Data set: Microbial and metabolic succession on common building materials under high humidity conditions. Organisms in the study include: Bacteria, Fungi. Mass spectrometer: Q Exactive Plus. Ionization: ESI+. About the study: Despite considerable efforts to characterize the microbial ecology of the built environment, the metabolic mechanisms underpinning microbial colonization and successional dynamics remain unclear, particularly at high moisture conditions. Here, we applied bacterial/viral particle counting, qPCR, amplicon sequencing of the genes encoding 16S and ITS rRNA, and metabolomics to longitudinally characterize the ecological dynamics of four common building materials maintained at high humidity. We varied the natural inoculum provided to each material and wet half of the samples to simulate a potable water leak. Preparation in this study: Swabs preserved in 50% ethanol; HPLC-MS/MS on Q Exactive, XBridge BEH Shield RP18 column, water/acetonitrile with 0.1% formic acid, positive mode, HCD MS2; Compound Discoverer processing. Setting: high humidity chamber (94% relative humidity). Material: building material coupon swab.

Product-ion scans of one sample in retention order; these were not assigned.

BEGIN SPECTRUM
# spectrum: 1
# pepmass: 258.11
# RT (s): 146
104.1088 : 100
125.0018 : 19
86.0982 : 19
258.1127 : 14
60.0824 : 10
184.0758 : 9
105.1119 : 2
71.0745 : 2
210.0310 : 2
64.9579 : 1
50.9168 : 1
END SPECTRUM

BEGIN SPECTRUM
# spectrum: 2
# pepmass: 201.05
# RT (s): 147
104.1087 : 100
184.0659 : 95
98.9771 : 23
69.0352 : 22
108.0460 : 10
86.0980 : 9
56.9662 : 7
85.0301 : 6
175.0349 : 6
83.0508 : 6
97.0302 : 5
70.0667 : 5
88.0773 : 4
155.0838 : 4
60.0824 : 4
80.0511 : 2
158.9989 : 2
81.0352 : 2
118.1239 : 2
73.0300 : 2
110.9771 : 2
99.0458 : 2
100.1139 : 2
105.1122 : 2
147.0678 : 2
67.0556 : 2
102.0934 : 2
131.0034 : 2
57.0350 : 2
82.0665 : 2
58.0667 : 2
128.0726 : 2
125.0016 : 2
72.0825 : 2
95.0512 : 2
55.0558 : 2
END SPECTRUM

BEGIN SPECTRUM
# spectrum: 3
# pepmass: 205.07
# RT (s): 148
85.0301 : 100
60.0821 : 11
86.0336 : 6
113.8757 : 4
138.0567 : 3
72.8815 : 3
203.2418 : 3
89.9791 : 3
81.0539 : 2
60.9102 : 2
66.0225 : 2
END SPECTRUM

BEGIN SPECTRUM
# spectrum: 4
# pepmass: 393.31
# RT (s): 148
84.0825 : 100
216.0905 : 37
240.0906 : 20
300.1121 : 14
246.1174 : 10
104.1088 : 8
347.1999 : 5
225.0675 : 3
85.0858 : 3
86.0981 : 3
204.0906 : 3
217.0946 : 3
70.0667 : 3
56.0508 : 3
228.1045 : 3
148.0414 : 2
264.1264 : 2
230.1063 : 2
120.0825 : 2
226.0743 : 2
184.0657 : 2
84.0461 : 2
329.1890 : 1
268.0867 : 1
375.1433 : 1
136.9327 : 1
60.0459 : 1
241.0952 : 1
218.1056 : 1
END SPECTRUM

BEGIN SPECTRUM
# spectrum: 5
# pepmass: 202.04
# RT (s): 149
104.1087 : 100
184.0656 : 61
98.9771 : 22
86.0982 : 12
108.0461 : 10
56.9663 : 9
105.1120 : 8
70.0668 : 8
185.0682 : 7
60.0822 : 6
175.0350 : 6
69.0349 : 5
100.0774 : 5
67.0557 : 4
125.0014 : 2
84.0460 : 2
72.0825 : 2
158.9979 : 2
110.9768 : 2
85.0302 : 2
84.0824 : 2
80.0512 : 2
58.0667 : 2
128.9356 : 2
126.9388 : 2
116.9877 : 1
81.0350 : 1
142.0883 : 1
70.0304 : 1
124.9932 : 1
96.0462 : 1
113.8747 : 1
72.0460 : 1
91.0560 : 1
155.0836 : 1
112.9928 : 1
END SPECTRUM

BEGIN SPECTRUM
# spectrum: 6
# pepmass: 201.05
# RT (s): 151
104.1087 : 100
184.0658 : 95
98.9771 : 26
69.0351 : 24
108.0462 : 13
86.0981 : 11
56.9664 : 9
85.0300 : 7
60.0822 : 6
83.0507 : 5
88.0773 : 5
70.0667 : 4
111.0459 : 4
81.0349 : 4
57.0350 : 3
67.0557 : 3
84.0463 : 3
73.0299 : 3
71.0507 : 2
100.1142 : 2
158.9982 : 2
126.9388 : 2
61.0300 : 2
97.0302 : 2
125.0019 : 2
155.0838 : 2
110.9773 : 2
81.0715 : 2
55.0557 : 2
99.0457 : 2
156.9865 : 2
128.0728 : 2
72.0822 : 2
102.0930 : 2
175.0349 : 2
96.0458 : 2
END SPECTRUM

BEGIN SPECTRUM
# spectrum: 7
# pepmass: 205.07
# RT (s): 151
85.0302 : 100
60.0823 : 15
160.8385 : 4
72.8795 : 4
75.8991 : 3
END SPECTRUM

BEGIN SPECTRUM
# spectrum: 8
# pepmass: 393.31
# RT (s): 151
84.0825 : 100
216.0903 : 65
240.0906 : 34
300.1120 : 28
104.1088 : 12
246.1189 : 8
225.0663 : 6
347.2004 : 5
204.0906 : 5
230.1068 : 4
84.0459 : 4
217.0943 : 4
70.0667 : 4
184.0660 : 4
301.1150 : 4
375.1454 : 4
98.9770 : 2
85.0857 : 2
329.1878 : 2
241.0948 : 2
68.0511 : 2
86.0982 : 2
86.0619 : 2
120.0828 : 2
130.0519 : 2
56.0510 : 2
218.1065 : 2
148.0409 : 1
228.1056 : 1
60.0822 : 1
361.1290 : 1
214.1113 : 1
60.0460 : 1
202.0746 : 1
149.0250 : 1
313.7179 : 1
END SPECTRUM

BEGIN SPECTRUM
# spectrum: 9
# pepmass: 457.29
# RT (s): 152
104.1089 : 100
184.0924 : 38
70.0667 : 32
184.0661 : 31
115.1250 : 30
116.0727 : 23
112.0525 : 19
58.0668 : 9
84.0464 : 8
98.9774 : 8
278.1416 : 8
276.1293 : 8
86.0983 : 8
455.4995 : 8
114.0935 : 7
85.0301 : 7
185.1010 : 6
72.8811 : 6
60.0826 : 6
69.0352 : 5
261.7321 : 5
84.0828 : 5
89.9788 : 5
120.0831 : 5
188.1242 : 5
212.9601 : 5
125.0012 : 5
72.0828 : 4
74.9977 : 4
END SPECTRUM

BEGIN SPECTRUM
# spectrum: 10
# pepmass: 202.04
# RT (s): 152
104.1087 : 100
184.0659 : 73
98.9771 : 18
86.0981 : 15
108.0463 : 10
69.0351 : 9
56.9664 : 8
100.0775 : 7
70.0667 : 7
185.0695 : 6
105.1125 : 6
175.0348 : 6
81.0352 : 5
84.0461 : 5
60.0823 : 5
126.9388 : 3
67.0558 : 3
84.0824 : 3
85.0302 : 2
156.1033 : 2
97.0305 : 2
93.0716 : 2
138.0934 : 2
110.9771 : 2
114.0569 : 2
184.0998 : 2
73.0297 : 2
86.0617 : 2
99.0459 : 2
112.9928 : 2
186.0611 : 2
95.0871 : 2
71.0507 : 1
81.0713 : 1
80.0511 : 1
105.0716 : 1
END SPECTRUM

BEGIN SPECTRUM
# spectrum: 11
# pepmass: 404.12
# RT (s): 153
222.0223 : 100
84.0824 : 83
149.0473 : 15
104.1090 : 15
151.0260 : 14
360.2413 : 10
113.8738 : 10
361.2436 : 9
86.0985 : 7
79.9808 : 7
359.9794 : 7
153.0222 : 7
146.1550 : 7
309.9900 : 6
119.1474 : 6
158.9497 : 6
72.8811 : 6
116.1110 : 6
164.8870 : 6
END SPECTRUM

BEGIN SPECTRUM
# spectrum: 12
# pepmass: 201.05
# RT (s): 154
104.1087 : 100
184.0659 : 87
69.0351 : 26
98.9771 : 23
108.0462 : 11
85.0301 : 7
86.0980 : 7
56.9662 : 6
88.0773 : 5
67.0557 : 5
126.9388 : 5
83.0507 : 5
60.0822 : 5
81.0352 : 5
73.0300 : 5
159.0457 : 5
84.0459 : 5
70.0666 : 5
158.9985 : 5
99.0456 : 4
102.0932 : 4
97.0300 : 4
71.0506 : 4
111.0458 : 4
95.0507 : 4
57.0349 : 4
81.0715 : 3
110.9771 : 2
82.0667 : 2
154.0892 : 2
155.0834 : 2
185.0692 : 2
105.1122 : 2
79.0559 : 2
129.0565 : 2
98.9436 : 2
END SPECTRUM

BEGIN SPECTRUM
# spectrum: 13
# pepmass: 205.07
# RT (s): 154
85.0301 : 100
60.0823 : 12
86.0336 : 4
113.8763 : 4
72.8824 : 3
89.9746 : 3
81.0132 : 3
102.0393 : 3
72.0782 : 2
52.0694 : 2
END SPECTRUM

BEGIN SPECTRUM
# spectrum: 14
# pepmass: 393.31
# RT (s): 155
84.0825 : 100
216.0902 : 97
240.0904 : 41
300.1111 : 39
104.1087 : 24
184.0663 : 13
84.0461 : 11
70.0668 : 10
130.0521 : 10
225.0674 : 9
230.1072 : 9
217.0949 : 9
347.2014 : 7
218.1057 : 7
69.0350 : 4
246.1176 : 4
60.0460 : 4
120.0830 : 4
93.0717 : 4
56.0510 : 4
204.0901 : 4
85.0302 : 4
115.1246 : 3
268.0854 : 3
241.0949 : 3
148.0616 : 3
86.0980 : 3
86.0620 : 3
98.9772 : 3
58.0664 : 3
375.1416 : 3
67.0556 : 2
69.0715 : 2
148.0406 : 2
72.8802 : 2
264.1263 : 2
END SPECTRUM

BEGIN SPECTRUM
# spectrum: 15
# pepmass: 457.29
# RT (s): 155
104.1088 : 100
184.0664 : 38
115.1250 : 33
70.0666 : 31
84.0463 : 17
85.0303 : 15
98.9771 : 13
114.0934 : 13
112.0523 : 12
116.0726 : 11
184.0930 : 10
86.0984 : 10
84.0827 : 10
158.9994 : 9
69.0351 : 8
180.8070 : 7
198.8056 : 7
310.1191 : 7
355.0808 : 7
108.8658 : 7
89.9762 : 7
58.0663 : 7
193.1902 : 6
80.8884 : 6
72.8792 : 6
51.0696 : 5
50.8987 : 5
END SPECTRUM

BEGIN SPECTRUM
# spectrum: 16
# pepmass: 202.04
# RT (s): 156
104.1088 : 100
184.0658 : 76
98.9770 : 23
86.0982 : 13
70.0669 : 11
108.0462 : 10
69.0351 : 9
84.0461 : 9
100.0774 : 9
56.9665 : 8
67.0558 : 7
185.0686 : 7
81.0351 : 7
105.1121 : 7
159.0466 : 6
60.0823 : 6
175.0345 : 5
81.0715 : 5
142.0884 : 5
85.0302 : 4
121.0668 : 4
83.0509 : 4
95.0873 : 4
84.0824 : 4
95.0510 : 4
79.0558 : 4
82.0668 : 2
184.0994 : 2
72.0823 : 2
126.9392 : 2
73.0299 : 2
75.0276 : 2
96.0461 : 2
84.9613 : 2
57.0350 : 2
80.0513 : 2
END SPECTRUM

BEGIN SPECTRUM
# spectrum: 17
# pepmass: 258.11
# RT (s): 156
104.1087 : 100
258.1136 : 25
86.0983 : 14
125.0016 : 13
60.0821 : 4
180.0257 : 4
75.0665 : 3
END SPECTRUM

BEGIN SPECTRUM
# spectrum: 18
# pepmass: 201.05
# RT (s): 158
104.1088 : 100
184.0659 : 86
69.0351 : 25
98.9771 : 22
108.0464 : 13
85.0302 : 11
159.0462 : 10
84.0463 : 10
67.0559 : 9
86.0983 : 8
83.0508 : 8
70.0668 : 7
88.0773 : 7
97.0301 : 7
56.9664 : 7
81.0352 : 6
60.0823 : 5
73.0300 : 5
102.0931 : 5
158.9990 : 5
99.0458 : 5
95.0873 : 4
71.0507 : 4
154.0883 : 4
80.0512 : 4
110.9772 : 4
69.0715 : 4
57.0713 : 4
81.0716 : 3
126.9391 : 3
111.0460 : 3
82.0670 : 3
93.0716 : 3
175.0349 : 2
95.0507 : 2
155.0836 : 2
END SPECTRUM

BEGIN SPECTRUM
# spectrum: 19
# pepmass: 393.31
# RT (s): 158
84.0825 : 100
216.0903 : 96
240.0904 : 51
300.1117 : 35
104.1087 : 32
184.0662 : 29
70.0667 : 19
84.0462 : 18
69.0350 : 16
225.0673 : 12
217.0946 : 11
149.0254 : 11
148.0626 : 11
130.0522 : 11
230.1072 : 10
85.0301 : 10
60.0461 : 9
86.0982 : 6
347.1990 : 5
115.1254 : 4
120.0827 : 4
68.0513 : 4
204.0916 : 4
246.1170 : 4
98.9769 : 4
56.0510 : 4
86.0616 : 4
264.1265 : 4
56.9663 : 3
113.8774 : 3
97.0304 : 3
149.0479 : 3
93.0716 : 3
79.0561 : 3
89.9754 : 3
124.0410 : 3
END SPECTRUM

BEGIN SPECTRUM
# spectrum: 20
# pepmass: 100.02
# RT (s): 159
69.0352 : 100
70.0384 : 12
55.0556 : 5
71.0507 : 5
89.9747 : 4
81.0345 : 4
53.0399 : 3
71.0143 : 3
74.9857 : 2
51.9823 : 2
END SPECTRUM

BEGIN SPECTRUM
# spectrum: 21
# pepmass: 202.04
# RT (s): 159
104.1088 : 100
184.0659 : 80
98.9771 : 15
86.0981 : 13
84.0461 : 11
100.0775 : 10
56.9664 : 10
185.0698 : 9
70.0669 : 9
108.0463 : 8
69.0353 : 8
105.1122 : 8
67.0559 : 7
159.0466 : 7
175.0351 : 7
81.0353 : 5
121.0668 : 5
72.0824 : 5
82.0669 : 5
85.0300 : 5
84.0826 : 5
83.0510 : 5
60.0823 : 4
156.0678 : 4
184.0999 : 4
97.0302 : 4
79.0559 : 3
80.0511 : 2
96.0461 : 2
95.0512 : 2
138.0569 : 2
81.0718 : 2
93.0716 : 2
103.0563 : 2
114.0569 : 2
69.0718 : 2
END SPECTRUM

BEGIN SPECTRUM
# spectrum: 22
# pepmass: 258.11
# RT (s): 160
104.1087 : 100
86.0982 : 25
125.0014 : 25
60.0824 : 17
258.1132 : 5
184.0758 : 4
98.9860 : 3
72.8816 : 2
242.1154 : 2
198.8106 : 2
73.0466 : 1
END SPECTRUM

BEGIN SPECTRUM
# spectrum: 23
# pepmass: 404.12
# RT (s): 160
84.0826 : 100
222.0223 : 77
149.0469 : 75
151.0261 : 36
104.1089 : 31
360.2428 : 29
361.2411 : 22
150.0465 : 20
86.0982 : 17
184.0665 : 16
70.0667 : 14
151.0443 : 12
84.0462 : 11
152.0256 : 10
276.1619 : 6
69.0350 : 6
167.0582 : 6
72.0825 : 5
98.9774 : 5
169.0367 : 5
103.0409 : 5
153.0231 : 5
362.2430 : 5
112.0527 : 4
130.0515 : 4
132.9605 : 4
372.1022 : 4
124.0414 : 4
60.0823 : 3
62.0615 : 3
222.0431 : 3
360.8082 : 3
60.0460 : 3
56.0511 : 3
214.1113 : 3
126.8738 : 2
END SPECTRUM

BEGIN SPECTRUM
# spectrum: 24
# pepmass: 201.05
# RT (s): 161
104.1087 : 100
184.0659 : 82
69.0351 : 27
98.9772 : 17
108.0462 : 13
85.0300 : 10
159.0458 : 9
88.0775 : 9
84.0461 : 8
81.0351 : 8
83.0509 : 7
67.0559 : 7
86.0980 : 6
69.0715 : 5
56.9663 : 5
70.0666 : 5
154.0884 : 5
99.0458 : 5
102.0932 : 5
60.0823 : 5
97.0303 : 5
95.0873 : 4
110.9772 : 4
81.0715 : 4
80.0511 : 4
57.0349 : 4
71.0508 : 4
158.9986 : 4
73.0299 : 4
185.0694 : 3
95.0508 : 3
87.0457 : 3
129.0564 : 3
61.0299 : 3
55.0557 : 3
138.0570 : 3
END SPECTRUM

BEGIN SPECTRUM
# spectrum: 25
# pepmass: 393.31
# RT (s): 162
84.0825 : 100
216.0904 : 76
240.0908 : 44
104.1089 : 43
184.0661 : 36
300.1124 : 27
84.0461 : 21
69.0350 : 16
149.0257 : 14
70.0667 : 13
85.0300 : 7
60.0459 : 7
204.0912 : 6
56.9662 : 6
148.0627 : 5
86.0979 : 5
124.0412 : 5
86.0617 : 5
246.1163 : 4
81.0350 : 4
97.0304 : 4
287.7086 : 4
98.9769 : 4
146.0979 : 4
124.9922 : 4
68.0510 : 4
89.9786 : 4
102.0566 : 4
230.1063 : 4
121.0663 : 4
130.0517 : 4
361.1268 : 4
56.0509 : 4
79.0557 : 3
120.0829 : 3
75.0280 : 3
END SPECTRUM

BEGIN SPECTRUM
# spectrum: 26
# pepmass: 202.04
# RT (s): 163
104.1087 : 100
184.0658 : 87
98.9770 : 14
86.0980 : 14
84.0461 : 13
159.0465 : 12
70.0668 : 11
100.0776 : 10
69.0352 : 10
105.1120 : 9
108.0464 : 9
81.0352 : 8
56.9663 : 8
67.0558 : 8
60.0823 : 6
121.0666 : 6
175.0354 : 6
186.0626 : 6
82.0668 : 6
185.0695 : 6
97.0303 : 6
81.0717 : 5
85.0301 : 5
114.0567 : 3
55.0557 : 3
71.0505 : 3
115.0405 : 3
79.0559 : 2
68.9989 : 2
85.0151 : 2
80.0512 : 2
83.0507 : 2
57.0351 : 2
95.0512 : 2
142.0522 : 2
184.1006 : 2
END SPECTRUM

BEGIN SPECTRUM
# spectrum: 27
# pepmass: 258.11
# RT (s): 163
104.1088 : 100
125.0016 : 21
86.0981 : 19
60.0825 : 11
258.1131 : 10
184.0758 : 9
98.9858 : 5
71.0745 : 2
72.8862 : 1
72.8791 : 1
243.8033 : 1
END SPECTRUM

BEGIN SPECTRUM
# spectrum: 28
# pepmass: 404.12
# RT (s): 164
149.0469 : 100
84.0825 : 75
222.0222 : 55
151.0261 : 48
360.2419 : 32
104.1089 : 28
361.2430 : 25
150.0470 : 20
152.0265 : 17
151.0439 : 14
84.0462 : 14
70.0667 : 12
86.0982 : 12
362.2422 : 11
153.0227 : 8
167.0579 : 6
72.0824 : 6
372.1004 : 6
62.0616 : 5
69.0351 : 5
112.0525 : 5
130.0517 : 4
148.0627 : 4
169.0379 : 4
124.0414 : 4
359.2337 : 4
342.2079 : 4
61.0412 : 4
184.0659 : 4
344.1056 : 3
60.0823 : 3
132.9607 : 3
89.9765 : 3
68.0511 : 3
198.1584 : 3
276.1619 : 3
END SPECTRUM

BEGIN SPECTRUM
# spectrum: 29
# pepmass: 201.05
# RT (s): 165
104.1087 : 100
184.0659 : 93
69.0351 : 28
108.0459 : 14
98.9771 : 13
159.0462 : 12
85.0302 : 11
84.0461 : 10
88.0774 : 9
81.0353 : 8
67.0559 : 7
83.0509 : 6
56.9663 : 6
57.0713 : 5
70.0667 : 5
95.0874 : 5
81.0717 : 5
102.0932 : 5
60.0823 : 5
86.0981 : 5
154.0886 : 5
97.0302 : 4
111.0459 : 4
73.0301 : 4
80.0512 : 4
99.0457 : 4
71.0508 : 4
158.9988 : 4
72.0824 : 4
82.0668 : 4
74.0616 : 4
57.0350 : 4
147.0672 : 4
98.9859 : 4
69.0714 : 3
109.1033 : 2
END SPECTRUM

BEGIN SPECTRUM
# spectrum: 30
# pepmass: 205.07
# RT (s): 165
85.0301 : 100
60.0822 : 15
136.0638 : 13
86.0334 : 4
84.0824 : 3
89.9710 : 2
86.8963 : 2
END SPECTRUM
